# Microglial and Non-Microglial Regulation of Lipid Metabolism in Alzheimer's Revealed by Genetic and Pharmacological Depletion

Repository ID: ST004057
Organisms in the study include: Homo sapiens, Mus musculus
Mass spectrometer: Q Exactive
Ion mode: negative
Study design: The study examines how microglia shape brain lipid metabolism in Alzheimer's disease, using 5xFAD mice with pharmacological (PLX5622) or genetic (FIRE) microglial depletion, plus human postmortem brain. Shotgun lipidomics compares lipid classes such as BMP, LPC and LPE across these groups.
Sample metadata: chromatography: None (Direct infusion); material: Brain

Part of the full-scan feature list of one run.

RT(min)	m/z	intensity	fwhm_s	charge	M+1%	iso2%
3.35	798.480	3.4e5	4	-	-	-
3.35	766.512	3.1e5	3	1	53	-
3.35	773.528	2.9e5	4	-	-	-
3.35	742.535	2.8e5	4	1	54	-
3.35	736.502	2.8e5	4	1	46	88
3.35	764.517	2.3e5	3	-	-	-
3.35	780.527	2.3e5	3	1	74	47
3.35	544.314	2.2e5	3	1	26	27
3.35	789.522	2.1e5	4	-	-	-
3.35	793.595	2.0e5	3	1	52	22
3.35	657.519	1.9e5	4	1	39	28
3.36	834.525	7.2e6	4	1	54	15
3.36	678.431	4.7e6	4	1	36	8
3.36	885.545	4.6e6	3	1	54	16
3.36	778.510	3.4e6	4	1	44	8
3.36	686.473	3.1e6	4	1	43	9
3.36	693.467	2.6e6	3	1	40	11
3.36	822.574	2.3e6	4	1	51	-
3.36	722.449	1.9e6	4	1	39	27
3.36	788.540	1.8e6	4	1	43	-
3.36	709.437	1.7e6	4	-	-	-
3.36	770.523	1.6e6	4	-	-	-
3.36	826.512	1.3e6	4	1	57	27
3.36	710.430	1.2e6	4	-	-	-
3.36	816.527	1.1e6	4	1	50	34
3.36	840.527	8.7e5	4	1	57	24
3.36	806.542	7.3e5	3	1	53	12
3.36	857.514	7.2e5	3	1	57	15
3.36	906.630	6.8e5	4	1	50	13
3.36	883.529	6.7e5	3	1	52	-
3.36	820.559	6.1e5	4	1	50	17
3.36	797.561	5.8e5	4	-	-	-
3.36	726.540	5.3e5	4	1	47	-
3.36	786.522	4.8e5	3	1	49	51
3.36	700.525	4.5e5	4	1	48	-
3.36	862.604	4.4e5	3	1	55	-
3.36	904.614	4.2e5	4	1	57	-
3.36	744.551	3.5e5	4	1	49	12
3.36	782.486	3.5e5	4	1	60	21
3.36	804.507	3.5e5	3	1	56	-
3.36	846.554	3.4e5	3	1	56	-
3.36	811.521	2.9e5	4	-	-	-
3.36	792.527	2.6e5	3	1	45	-
3.36	760.510	2.5e5	4	1	55	91
3.36	777.561	2.4e5	4	-	-	-
3.36	816.572	2.2e5	3	1	65	29
3.36	866.542	2.0e5	4	1	51	-
3.36	843.546	2.0e5	3	-	-	-
3.36	530.299	1.9e5	4	-	-	-
3.36	754.571	1.9e5	4	1	63	-
3.36	763.548	1.9e5	4	1	62	52
3.36	814.549	1.8e5	3	1	41	-
3.37	892.641	1.9e5	4	-	-	-
3.37	559.950	1.9e5	4	-	-	-
3.64	798.555	2.8e5	3	-	-	-
3.76	748.523	3.5e5	2	-	-	-
3.76	776.555	2.0e5	6	-	-	-
3.76	787.526	2.0e5	30	-	-	-
3.97	885.545	4.8e6	2	1	51	-
3.97	883.529	8.2e5	2	1	40	-
3.97	857.514	7.1e5	3	1	57	-
3.97	842.524	2.6e5	2	-	-	-
3.97	544.314	2.3e5	2	1	17	-
3.97	776.555	2.2e5	2	-	-	-
3.97	863.561	2.0e5	2	-	-	-
3.97	888.555	1.9e5	2	-	-	-
3.97	865.498	1.8e5	2	-	-	-
3.97	847.559	1.8e5	3	-	-	-
